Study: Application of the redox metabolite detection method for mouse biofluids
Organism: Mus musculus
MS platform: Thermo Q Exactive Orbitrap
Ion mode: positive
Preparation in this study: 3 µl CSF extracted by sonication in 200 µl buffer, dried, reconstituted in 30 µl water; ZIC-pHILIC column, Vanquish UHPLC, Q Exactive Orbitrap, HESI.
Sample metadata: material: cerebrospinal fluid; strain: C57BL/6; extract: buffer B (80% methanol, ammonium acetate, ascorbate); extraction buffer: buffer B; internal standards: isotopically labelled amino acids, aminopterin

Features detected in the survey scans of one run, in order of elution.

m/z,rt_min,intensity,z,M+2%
200.023,8.81,2.3e4,-,-
200.040,8.81,2.2e4,-,-
203.040,8.81,2.1e4,-,-
158.012,8.81,1.8e4,-,-
186.066,8.84,3.7e4,-,-
157.074,8.84,3.5e4,-,-
157.122,8.84,2.9e4,-,-
222.005,8.84,2.6e4,-,-
206.027,8.84,2.6e4,-,-
280.043,8.84,2.6e4,-,-
364.984,8.84,2.5e4,-,-
196.105,8.84,2.5e4,-,-
424.995,8.84,2.4e4,-,-
193.159,8.84,2.4e4,-,-
435.057,8.86,7.5e4,-,-
80.948,8.86,6.3e4,-,-
296.020,8.86,3.4e4,-,-
419.079,8.86,2.6e4,-,-
225.022,8.86,2.0e4,-,-
144.175,8.86,1.8e4,-,-
159.100,8.86,1.7e4,-,-
132.066,8.89,7.8e4,-,-
132.069,8.89,6.6e4,-,-
165.001,8.89,5.8e4,-,-
181.028,8.89,5.5e4,-,-
219.017,8.89,3.9e4,-,-
111.055,8.89,2.7e4,-,-
180.110,8.89,2.5e4,-,-
87.044,8.89,2.1e4,-,-
476.198,8.89,2.0e4,-,-
180.086,8.91,6.8e4,-,-
115.123,8.91,6.8e4,-,-
386.146,8.91,6.6e4,-,-
213.048,8.91,6.0e4,-,-
549.412,8.91,5.8e4,-,-
263.146,8.91,5.5e4,-,-
106.086,8.91,5.4e4,-,-
316.187,8.91,5.1e4,-,-
193.094,8.91,4.8e4,-,-
124.024,8.91,4.7e4,-,-
